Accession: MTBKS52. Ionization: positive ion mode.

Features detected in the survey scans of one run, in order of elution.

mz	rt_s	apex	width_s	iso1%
172.001	632	1.8e1	3	-
147.930	632	5.1e0	5	-
113.966	633	7.9e1	7	-
130.969	633	5.7e1	23	-
100.508	633	4.7e1	44	-
127.964	634	5.0e0	4	-
263.872	634	3.0e0	4	-
141.961	635	9.3e1	7	-
492.276	635	1.6e1	4	-
102.029	635	7.7e0	6	-
186.963	635	5.6e1	8	-
110.516	635	1.2e1	7	-
128.954	636	7.2e1	4	-
335.265	636	2.5e1	4	-
521.296	636	1.2e1	3	-
111.524	636	2.3e1	5	-
155.985	636	9.1e0	4	-
284.897	637	5.1e0	4	-
128.951	637	4.8e1	3	-
115.968	637	3.2e1	9	-
112.518	637	1.6e1	5	-
113.965	638	8.3e1	7	-
213.893	638	9.1e0	2	-
366.169	638	7.1e0	5	-
101.508	638	6.1e0	7	-
519.319	638	8.4e1	5	-
125.961	638	6.7e0	5	-
167.999	639	6.9e0	5	-
139.990	639	4.8e1	6	-
149.943	639	9.1e0	5	-
147.966	640	6.1e0	6	-
141.964	642	8.5e1	4	-
156.972	642	1.6e1	3	-
128.953	643	5.3e1	6	-
186.958	643	4.1e1	5	-
223.989	643	1.0e1	5	-
117.947	643	1.1e1	3	-
165.994	644	1.9e1	5	-
113.016	644	2.4e1	7	-
353.271	645	8.8e1	9	-
476.268	645	5.4e1	3	39
111.518	647	3.5e1	8	-
112.516	647	2.1e1	3	-
159.967	647	1.2e1	5	-
127.970	647	6.1e0	4	-
147.965	647	5.1e0	4	-
113.966	648	7.3e1	21	-
100.955	648	5.1e0	4	-
115.963	649	2.5e1	2	-
100.013	649	1.1e1	5	-
128.956	649	5.5e1	9	-
113.015	650	1.5e1	3	-
153.014	650	5.1e0	6	-
112.520	651	2.0e1	4	-
102.087	651	8.5e0	5	-
111.981	651	2.5e1	5	-
130.969	652	4.8e1	12	-
188.981	652	4.1e0	4	-
142.959	652	1.1e1	6	-
147.973	652	6.3e0	7	-
184.985	653	3.4e1	3	-
113.025	653	1.3e1	6	-
154.995	654	3.8e1	4	-
110.019	655	6.5e1	57	-
165.988	655	1.2e1	7	-
333.137	655	7.1e0	5	-
110.519	656	1.2e1	3	-
114.027	656	8.1e0	3	-
127.966	656	6.1e0	3	-
367.379	656	6.0e0	4	-
331.155	656	4.1e0	5	-
143.955	657	3.1e1	5	-
145.951	657	2.5e1	3	-
111.979	658	3.2e1	4	-
101.507	658	8.8e0	4	-
278.221	658	2.8e1	8	-
125.974	658	6.1e0	5	-
223.981	658	6.1e0	6	-
154.987	659	3.0e1	4	-
100.013	659	1.3e1	6	-
100.951	659	7.8e0	4	-
172.980	659	1.1e1	4	-
186.963	660	5.2e1	7	-
182.989	660	3.1e1	3	-
494.332	661	7.9e0	4	-
140.991	662	1.5e1	3	-
127.973	662	6.1e0	6	-
109.021	662	5.1e0	6	-
144.981	663	9.0e0	5	-
256.912	663	6.9e0	5	-
169.978	664	1.7e1	6	-
204.978	665	5.1e0	4	-
101.509	665	8.1e0	4	-
100.962	666	5.1e0	4	-
115.969	666	3.6e1	5	-
141.001	666	2.6e1	6	-
102.087	666	8.8e0	6	-
160.986	666	4.1e0	4	-
114.974	667	7.1e0	4	-
155.972	667	4.3e0	5	-
182.986	668	3.4e1	4	-
117.959	668	1.7e1	6	-
480.311	668	1.5e1	7	-
186.968	668	7.0e1	7	-
139.993	669	5.9e1	10	-
620.256	669	8.1e0	5	-
102.508	669	6.1e0	5	-
143.959	670	2.8e1	6	-
112.517	670	2.1e1	8	-
144.986	670	8.7e0	6	-
100.507	670	4.2e1	9	-
163.981	670	5.1e0	5	-
102.026	671	4.1e0	4	-
101.063	671	1.6e1	3	-
241.890	672	3.3e1	12	-
143.963	673	3.6e1	9	-
487.249	673	2.6e1	3	-
156.982	673	1.7e1	4	-
568.236	674	2.5e1	4	-
169.981	674	2.0e1	2	-
236.948	674	6.7e0	5	-
115.963	674	2.9e1	6	-
467.115	674	1.0e1	3	-
619.276	675	1.9e1	4	-
127.964	675	4.1e0	5	-
126.954	676	1.1e1	2	-
110.973	676	5.1e0	3	-
111.980	676	2.5e1	4	-
522.329	677	4.1e1	4	-
100.010	677	1.2e1	9	-
479.294	677	5.4e1	15	-
100.510	677	4.5e1	6	-
159.978	678	1.0e1	4	-
124.960	678	8.1e0	5	-
153.016	678	4.1e0	5	-
154.993	679	2.8e1	4	-
245.878	679	1.3e1	4	-
101.071	679	1.6e1	7	-
125.979	679	9.4e0	4	-
141.967	680	8.5e1	8	-
113.964	680	6.7e1	9	-
527.238	680	4.4e1	7	-
110.522	680	9.1e0	8	-
140.998	681	2.7e1	8	-
480.316	681	1.4e1	3	-
126.973	681	1.2e1	4	-
242.885	681	6.1e0	4	-
204.970	681	5.1e0	5	-
179.004	681	9.1e0	5	-
240.104	681	9.1e0	4	-
533.337	681	6.1e0	5	-
154.976	682	2.3e1	6	-
100.013	682	1.3e1	3	-
159.961	682	9.4e0	5	-
274.834	682	5.1e0	5	-
141.981	682	4.8e1	4	-
114.973	682	8.1e0	8	-
127.968	682	5.6e0	5	-
452.252	683	2.3e1	4	-
116.970	683	3.0e0	5	-
505.254	683	5.0e1	3	-
259.211	683	6.2e0	4	-
559.149	684	1.4e1	4	-
334.246	685	5.2e1	5	-
112.514	685	1.6e1	5	-
101.009	685	9.1e0	7	-
256.922	685	7.1e0	4	-
354.277	685	2.5e1	4	-
112.957	685	1.4e1	5	-
100.510	686	4.1e1	12	-
109.028	686	6.7e0	4	-
147.059	686	4.1e0	3	-
169.971	686	1.0e1	5	-
139.990	687	5.9e1	9	-
153.985	687	1.4e1	5	-
101.075	687	1.1e1	5	-
523.277	688	2.9e1	5	-
532.344	689	3.4e1	5	-
261.218	690	3.4e1	6	-
479.299	691	4.5e1	4	-
497.303	691	2.2e1	5	-
139.989	691	5.2e1	4	-
487.242	691	3.9e1	3	-
108.961	691	7.1e0	6	-
579.270	692	6.0e1	6	-
112.962	692	7.2e0	4	-
633.200	693	3.4e1	4	-
172.003	694	1.0e1	3	-
163.994	694	7.1e0	4	-
137.966	695	1.5e1	3	-
117.963	695	1.2e1	6	-
137.990	695	6.7e0	6	-
102.035	695	5.1e0	5	-
141.969	696	9.4e1	5	-
469.223	696	3.0e1	4	-
223.993	696	2.1e1	4	-
114.071	696	9.1e0	10	-
184.992	697	4.7e1	6	-
479.303	697	4.1e1	5	-
111.520	697	3.7e1	17	-
